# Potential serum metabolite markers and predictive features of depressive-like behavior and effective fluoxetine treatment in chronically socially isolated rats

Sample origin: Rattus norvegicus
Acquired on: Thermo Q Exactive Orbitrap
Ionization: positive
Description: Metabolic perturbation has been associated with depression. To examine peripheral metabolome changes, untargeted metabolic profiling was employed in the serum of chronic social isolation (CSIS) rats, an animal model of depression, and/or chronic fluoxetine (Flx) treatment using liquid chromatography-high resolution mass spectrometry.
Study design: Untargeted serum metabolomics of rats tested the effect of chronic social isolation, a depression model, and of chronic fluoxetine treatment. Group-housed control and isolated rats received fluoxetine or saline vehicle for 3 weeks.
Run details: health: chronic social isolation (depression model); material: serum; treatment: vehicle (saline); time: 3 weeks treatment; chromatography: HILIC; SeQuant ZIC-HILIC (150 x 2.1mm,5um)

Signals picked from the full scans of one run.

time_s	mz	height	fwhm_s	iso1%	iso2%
10	83.0566	1.3e5	25	-	-
10	83.0546	7.5e4	36	-	-
17	118.0860	5.5e5	25	-	-
17	105.0421	3.3e5	28	-	-
17	67.0417	1.3e5	18	-	-
21	61.0399	3.2e5	18	-	-
31	108.0679	3.5e5	186	-	-
31	105.0421	3.4e5	43	-	-
35	141.1019	1.9e4	46	-	-
35	60.0809	1.7e4	49	-	-
39	81.0473	4.1e4	36	-	-
42	83.0710	4.6e4	18	-	-
49	896.7677	5.6e5	10	64	-
49	898.7820	3.7e5	27	-	-
49	870.7534	1.3e5	20	-	-
53	671.5735	1.4e6	10	49	-
53	754.5947	1.1e6	10	-	-
53	664.4552	9.9e5	24	-	-
53	706.6104	8.6e5	10	50	-
53	427.3557	2.4e5	17	-	-
53	599.5020	1.6e5	20	-	-
53	83.0556	1.3e5	24	-	-
56	315.2310	1.3e6	20	-	-
56	317.2101	1.2e6	13	-	-
56	244.1901	1.1e6	17	-	-
56	319.2258	1.0e6	13	-	-
56	119.0853	1.0e6	13	-	-
56	315.1946	9.7e5	10	-	-
56	335.2205	9.5e5	10	20	-
56	117.0696	6.2e5	17	-	-
56	131.0853	6.0e5	13	-	-
56	585.2687	5.4e5	10	-	-
56	333.2049	5.2e5	10	-	-
56	207.0567	4.3e5	13	-	-
56	165.0907	4.2e5	13	-	-
56	299.1381	4.2e5	10	-	-
56	161.1321	4.1e5	17	-	-
56	115.0540	4.1e5	13	-	-
56	279.2310	4.0e5	13	-	-
56	105.0697	4.0e5	10	-	-
